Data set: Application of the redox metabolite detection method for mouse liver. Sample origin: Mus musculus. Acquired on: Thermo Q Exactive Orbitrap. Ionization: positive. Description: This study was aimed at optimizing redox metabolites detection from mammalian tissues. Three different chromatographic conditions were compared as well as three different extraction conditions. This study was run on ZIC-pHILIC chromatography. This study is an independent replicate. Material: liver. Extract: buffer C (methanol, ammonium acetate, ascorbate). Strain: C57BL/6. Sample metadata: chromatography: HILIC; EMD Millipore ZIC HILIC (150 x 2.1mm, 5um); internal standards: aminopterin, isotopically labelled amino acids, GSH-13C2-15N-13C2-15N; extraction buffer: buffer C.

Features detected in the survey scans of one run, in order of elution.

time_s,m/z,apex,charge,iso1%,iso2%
674,101.060,3.3e4,-,-,-
674,143.107,3.2e4,-,-,-
674,177.091,2.9e4,-,-,-
674,260.053,2.7e4,-,-,-
676,278.063,2.8e5,-,-,-
676,104.103,1.3e5,-,-,-
676,306.094,1.1e5,-,-,-
676,521.067,1.0e5,-,-,-
676,333.058,1.0e5,-,-,-
676,543.049,9.7e4,-,-,-
676,373.049,8.5e4,-,-,-
676,298.992,6.4e4,-,-,-
676,104.135,6.1e4,-,-,-
676,271.105,5.5e4,-,-,-
676,565.030,5.3e4,-,-,-
676,104.078,4.3e4,-,-,-
676,339.059,4.0e4,-,-,-
676,294.227,3.7e4,-,-,-
676,513.023,3.7e4,-,-,-
676,166.108,3.1e4,-,-,-
676,117.102,3.1e4,-,-,-
676,336.311,2.5e4,-,-,-
679,305.000,2.3e5,-,-,-
679,205.118,1.0e5,-,-,-
679,205.155,9.7e4,-,-,-
679,431.102,9.2e4,-,-,-
679,277.103,8.9e4,-,-,-
679,340.010,5.4e4,-,-,-
679,90.055,4.9e4,-,-,-
679,140.995,4.6e4,-,-,-
679,326.982,3.1e4,-,-,-
679,280.162,2.6e4,-,-,-
679,210.196,2.5e4,-,-,-
679,115.075,2.4e4,-,-,-
681,449.077,2.8e5,1,19,10
681,746.094,9.6e4,-,-,-
681,187.000,7.6e4,-,-,-
681,402.978,7.2e4,-,-,-
681,208.982,6.6e4,-,-,-
681,319.161,6.4e4,-,-,-
681,313.064,5.6e4,-,-,-
681,424.960,4.5e4,-,-,-
681,107.070,3.3e4,-,-,-
681,115.112,3.3e4,-,-,-
681,82.014,2.9e4,-,-,-
681,168.123,2.8e4,-,-,-
681,206.067,2.6e4,-,-,-
683,104.110,1.5e5,-,-,-
683,677.151,1.1e5,-,-,-
683,104.079,6.1e4,-,-,-
683,291.082,5.3e4,-,-,-
683,604.043,4.7e4,-,-,-
683,471.059,4.0e4,-,-,-
683,357.283,3.5e4,-,-,-
683,240.142,3.3e4,-,-,-
683,177.091,3.2e4,-,-,-
683,188.129,2.7e4,-,-,-
683,125.038,2.6e4,-,-,-
683,380.337,2.6e4,-,-,-
683,177.958,2.5e4,-,-,-
685,537.099,1.8e5,2,38,-
685,684.255,1.6e5,1,20,-
685,582.061,1.6e5,-,-,-
685,270.064,7.7e4,-,-,-
685,182.084,6.9e4,-,-,-
685,104.112,6.8e4,-,-,-
685,106.111,5.3e4,-,-,-
685,230.964,4.6e4,-,-,-
685,664.462,4.5e4,-,-,-
685,548.089,4.4e4,-,-,-
685,263.087,4.2e4,-,-,-
685,209.154,3.9e4,-,-,-
685,369.428,3.7e4,-,-,-
685,472.340,3.5e4,-,-,-
685,179.064,3.3e4,-,-,-
685,340.267,3.3e4,-,-,-
685,327.253,3.0e4,-,-,-
685,139.075,3.0e4,-,-,-
685,260.197,2.9e4,-,-,-
685,127.075,2.8e4,-,-,-
685,198.001,2.4e4,-,-,-
687,104.111,1.7e5,-,-,-
687,104.103,1.1e5,-,-,-
687,233.124,7.4e4,-,-,-
687,364.121,5.4e4,-,-,-
687,243.074,4.0e4,-,-,-
687,708.488,3.2e4,-,-,-
687,220.133,3.1e4,-,-,-
687,252.123,2.9e4,-,-,-
687,668.085,2.8e4,-,-,-
690,689.210,1.7e5,1,32,-
690,292.114,4.5e4,-,-,-
690,689.065,4.4e4,-,-,-
690,177.055,3.6e4,-,-,-
690,96.957,3.6e4,-,-,-
690,253.180,3.1e4,-,-,-
690,249.072,3.0e4,-,-,-
690,154.086,2.6e4,-,-,-
692,164.930,1.8e5,-,-,-
692,311.102,1.6e5,-,-,-
692,667.083,1.5e5,-,-,-
692,192.050,1.4e5,-,-,-
692,220.925,6.2e4,-,-,-
692,162.929,4.8e4,-,-,-
692,186.912,4.2e4,-,-,-
692,239.932,4.1e4,-,-,-
692,186.149,3.1e4,-,-,-
692,232.169,2.9e4,-,-,-
692,150.027,2.8e4,-,-,-
694,217.950,8.1e4,-,-,-
694,136.950,4.8e4,-,-,-
694,340.081,4.3e4,-,-,-
694,400.147,3.8e4,-,-,-
694,138.091,3.3e4,-,-,-
694,611.184,3.3e4,-,-,-
694,570.457,3.1e4,-,-,-
694,573.491,2.8e4,-,-,-
694,131.086,2.5e4,-,-,-
696,202.922,6.0e4,-,-,-
696,131.162,5.5e4,-,-,-
696,144.927,5.2e4,-,-,-
696,155.107,5.1e4,-,-,-
696,129.139,5.0e4,-,-,-
696,580.322,4.2e4,-,-,-
696,437.345,4.0e4,-,-,-
696,157.080,3.8e4,-,-,-
696,261.121,3.8e4,-,-,-
696,148.025,3.8e4,-,-,-
696,233.175,3.7e4,-,-,-
696,449.366,3.7e4,-,-,-
696,327.078,3.4e4,-,-,-
696,147.169,3.0e4,-,-,-
696,400.306,3.0e4,-,-,-
696,431.384,2.8e4,-,-,-
696,186.185,2.7e4,-,-,-
696,184.181,2.7e4,-,-,-
698,156.949,5.5e4,-,-,-
698,166.107,3.3e4,-,-,-
698,312.167,3.2e4,-,-,-
698,374.063,3.1e4,-,-,-
698,244.191,2.7e4,-,-,-
698,172.097,2.7e4,-,-,-
698,123.117,2.5e4,-,-,-
700,240.142,3.0e4,-,-,-
700,155.118,2.7e4,-,-,-
703,290.146,1.3e5,-,-,-
703,679.104,8.6e4,-,-,-
703,673.090,8.5e4,-,-,-
703,262.139,8.1e4,-,-,-
703,330.073,7.4e4,-,-,-
703,250.051,5.7e4,-,-,-
703,350.326,4.5e4,-,-,-
703,472.339,4.3e4,-,-,-
703,178.152,4.2e4,-,-,-
703,408.273,4.0e4,-,-,-
703,304.161,3.8e4,-,-,-
703,468.389,3.4e4,-,-,-
703,241.154,3.4e4,-,-,-
703,115.075,2.8e4,-,-,-
703,229.235,2.8e4,-,-,-
703,297.058,2.8e4,-,-,-
703,252.159,2.7e4,-,-,-
703,157.134,2.5e4,-,-,-
703,614.483,2.4e4,-,-,-
705,122.071,1.3e5,-,-,-
705,258.110,1.1e5,-,-,-
705,277.102,9.5e4,-,-,-
705,323.145,7.1e4,-,-,-
705,308.582,6.2e4,-,-,-
705,221.149,5.9e4,-,-,-
705,144.048,5.5e4,-,-,-
705,185.077,5.2e4,-,-,-
705,465.377,4.6e4,-,-,-
705,276.155,4.6e4,-,-,-
705,590.088,4.6e4,-,-,-
705,322.295,4.6e4,-,-,-
705,463.147,4.2e4,-,-,-
705,115.112,4.0e4,-,-,-
705,173.165,3.9e4,-,-,-
705,117.102,3.6e4,-,-,-
705,177.039,3.2e4,-,-,-
705,708.487,3.0e4,-,-,-
705,665.103,3.0e4,-,-,-
705,220.182,2.9e4,-,-,-
705,632.132,2.8e4,-,-,-
705,372.066,2.7e4,-,-,-
707,375.053,1.2e5,-,-,-
707,70.571,1.2e5,-,-,-
707,484.277,1.1e5,1,26,-
707,263.087,1.1e5,-,-,-
707,214.091,1.0e5,-,-,-
707,370.097,8.6e4,-,-,-
707,262.050,8.0e4,-,-,-
707,70.569,7.9e4,-,-,-
707,267.107,3.7e4,-,-,-
707,643.122,3.5e4,-,-,-
707,691.135,3.4e4,-,-,-
707,394.352,3.3e4,-,-,-
707,570.457,3.2e4,-,-,-
707,512.416,3.1e4,-,-,-
707,691.059,3.1e4,-,-,-
707,72.081,3.1e4,-,-,-
707,332.999,2.7e4,-,-,-
707,206.067,2.6e4,-,-,-
707,391.027,2.5e4,-,-,-
709,669.078,2.4e5,1,29,49
709,749.076,1.0e5,-,-,-
709,231.043,9.2e4,-,-,-
709,353.121,7.9e4,-,-,-
709,249.071,6.6e4,-,-,-
709,226.180,6.3e4,-,-,-
709,185.038,5.4e4,-,-,-
709,203.184,5.2e4,-,-,-
709,353.071,4.7e4,-,-,-
709,84.044,4.3e4,-,-,-
709,654.113,4.3e4,-,-,-
709,245.077,4.0e4,-,-,-
709,154.086,3.9e4,-,-,-
709,240.096,3.9e4,-,-,-
709,619.165,3.9e4,-,-,-
709,535.265,3.3e4,-,-,-
709,153.289,3.2e4,-,-,-
709,151.112,3.2e4,-,-,-
709,169.122,3.1e4,-,-,-
709,538.127,2.9e4,-,-,-
709,185.092,2.8e4,-,-,-
709,186.149,2.6e4,-,-,-
709,70.682,2.4e4,-,-,-
711,277.032,4.8e4,-,-,-
711,306.075,4.0e4,-,-,-
711,156.138,3.0e4,-,-,-
714,733.109,2.3e5,1,23,-
714,259.021,1.0e5,-,-,-
714,326.056,8.1e4,-,-,-
714,260.001,4.0e4,-,-,-
714,182.190,3.4e4,-,-,-
714,218.975,3.2e4,-,-,-
714,147.113,3.0e4,-,-,-
714,186.185,2.9e4,-,-,-
714,226.097,2.4e4,-,-,-
716,755.089,1.7e5,1,24,-
716,309.165,9.7e4,-,-,-
716,340.267,4.0e4,-,-,-
716,444.332,4.0e4,-,-,-
716,771.058,3.5e4,-,-,-
716,178.036,3.1e4,-,-,-
716,240.956,3.0e4,-,-,-
716,138.091,2.7e4,-,-,-
716,168.123,2.7e4,-,-,-
716,217.107,2.6e4,-,-,-
716,280.162,2.5e4,-,-,-
716,146.081,2.3e4,-,-,-
718,164.921,1.3e5,-,-,-
718,142.939,1.2e5,-,-,-
718,299.014,6.0e4,-,-,-
718,309.129,5.1e4,-,-,-
718,102.091,3.2e4,-,-,-
718,72.081,2.6e4,-,-,-
718,220.133,2.6e4,-,-,-
720,229.236,3.0e4,-,-,-
722,139.018,1.5e5,-,-,-
722,322.295,3.5e4,-,-,-
722,166.086,2.9e4,-,-,-
722,744.082,2.8e4,-,-,-
722,154.086,2.7e4,-,-,-
722,252.123,2.5e4,-,-,-
725,173.103,3.9e4,-,-,-
725,297.057,3.9e4,-,-,-
725,139.112,3.2e4,-,-,-
727,128.071,3.2e4,-,-,-
727,170.118,2.7e4,-,-,-
727,253.180,2.5e4,-,-,-
729,141.051,7.0e4,-,-,-
729,415.042,4.0e4,-,-,-
729,186.149,2.9e4,-,-,-
729,223.064,2.8e4,-,-,-
729,148.025,2.6e4,-,-,-
731,142.948,2.1e5,-,-,-
731,640.045,1.7e5,-,-,-
731,188.176,5.4e4,-,-,-
731,164.103,5.1e4,-,-,-
731,301.152,4.7e4,-,-,-
731,322.992,4.4e4,-,-,-
731,204.087,4.3e4,-,-,-
731,435.300,4.0e4,-,-,-
731,127.075,3.2e4,-,-,-
731,82.014,3.2e4,-,-,-
731,150.027,2.8e4,-,-,-
731,236.998,2.5e4,-,-,-
731,251.070,2.4e4,-,-,-
731,570.457,2.4e4,-,-,-
733,606.085,1.2e5,-,-,-
733,444.031,8.9e4,-,-,-
733,662.028,6.2e4,-,-,-
733,206.152,4.8e4,-,-,-
733,241.154,3.7e4,-,-,-
733,226.159,3.6e4,-,-,-
733,209.154,3.3e4,-,-,-
733,261.121,3.2e4,-,-,-
733,232.170,2.8e4,-,-,-
733,139.075,2.7e4,-,-,-
733,185.092,2.6e4,-,-,-
736,486.063,1.7e5,1,19,-
736,508.046,6.4e4,-,-,-
736,628.067,6.1e4,-,-,-
736,709.934,4.0e4,-,-,-
736,650.048,3.7e4,-,-,-
736,116.107,3.5e4,-,-,-
736,74.060,3.4e4,-,-,-
736,125.096,2.7e4,-,-,-
736,362.211,2.6e4,-,-,-
736,493.350,2.5e4,-,-,-
736,158.118,2.5e4,-,-,-
736,188.129,2.4e4,-,-,-
738,375.223,9.2e4,-,-,-
738,746.385,3.6e4,-,-,-
738,758.220,3.4e4,-,-,-
738,188.116,3.2e4,-,-,-
738,312.167,3.2e4,-,-,-
738,190.050,3.1e4,-,-,-
738,139.112,3.0e4,-,-,-
738,211.169,2.8e4,-,-,-
738,166.108,2.7e4,-,-,-
738,107.070,2.7e4,-,-,-
738,198.113,2.5e4,-,-,-
738,101.060,2.4e4,-,-,-
740,220.925,5.4e4,-,-,-
740,476.394,3.7e4,-,-,-
740,147.113,3.4e4,-,-,-
740,183.102,3.1e4,-,-,-
740,198.906,3.0e4,-,-,-
740,206.067,2.6e4,-,-,-
740,168.138,2.5e4,-,-,-
740,327.078,2.5e4,-,-,-
740,332.999,2.4e4,-,-,-
742,139.018,1.7e5,-,-,-
742,746.301,4.5e4,-,-,-
742,421.322,3.2e4,-,-,-
742,260.880,2.7e4,-,-,-
742,155.118,2.6e4,-,-,-
742,159.138,2.5e4,-,-,-
742,251.047,2.4e4,-,-,-
744,167.107,4.0e4,-,-,-
744,557.246,3.5e4,-,-,-
744,123.117,2.8e4,-,-,-
744,150.027,2.8e4,-,-,-
744,242.907,2.6e4,-,-,-
744,186.185,2.5e4,-,-,-
744,225.196,2.4e4,-,-,-
746,217.950,7.3e4,-,-,-
746,203.007,3.7e4,-,-,-
746,627.200,3.6e4,-,-,-
746,168.123,3.5e4,-,-,-
746,256.263,3.1e4,-,-,-
749,380.241,4.2e4,-,-,-
749,814.239,3.5e4,-,-,-
749,148.025,3.0e4,-,-,-
749,223.955,2.9e4,-,-,-
749,156.138,2.8e4,-,-,-
749,220.182,2.8e4,-,-,-
749,180.045,2.7e4,-,-,-
749,689.202,2.7e4,-,-,-
749,437.345,2.7e4,-,-,-
749,180.904,2.4e4,-,-,-
749,417.040,2.4e4,-,-,-
751,164.930,1.5e5,-,-,-
751,226.904,3.3e4,-,-,-
751,274.910,2.9e4,-,-,-
751,394.352,2.9e4,-,-,-
751,357.283,2.6e4,-,-,-
751,201.087,2.5e4,-,-,-
751,166.107,2.4e4,-,-,-
753,186.912,5.8e4,-,-,-
753,611.184,3.5e4,-,-,-
755,709.934,5.5e4,-,-,-
755,239.932,5.1e4,-,-,-
755,238.898,4.7e4,-,-,-
755,415.042,4.1e4,-,-,-
755,268.893,3.9e4,-,-,-
755,327.078,3.8e4,-,-,-
755,316.188,3.3e4,-,-,-
755,147.169,3.3e4,-,-,-
755,252.159,3.0e4,-,-,-
755,220.133,3.0e4,-,-,-
755,253.180,3.0e4,-,-,-
755,488.300,2.9e4,-,-,-
755,304.300,2.9e4,-,-,-
755,117.102,2.9e4,-,-,-
755,194.175,2.7e4,-,-,-
755,239.114,2.5e4,-,-,-
756,746.301,6.3e4,-,-,-
757,621.441,5.7e4,-,-,-
757,164.128,3.8e4,-,-,-
757,570.457,2.9e4,-,-,-
757,709.791,2.8e4,-,-,-
757,308.885,2.8e4,-,-,-
757,493.350,2.5e4,-,-,-
760,328.057,1.2e5,-,-,-
760,236.897,3.5e4,-,-,-
760,185.117,3.3e4,-,-,-
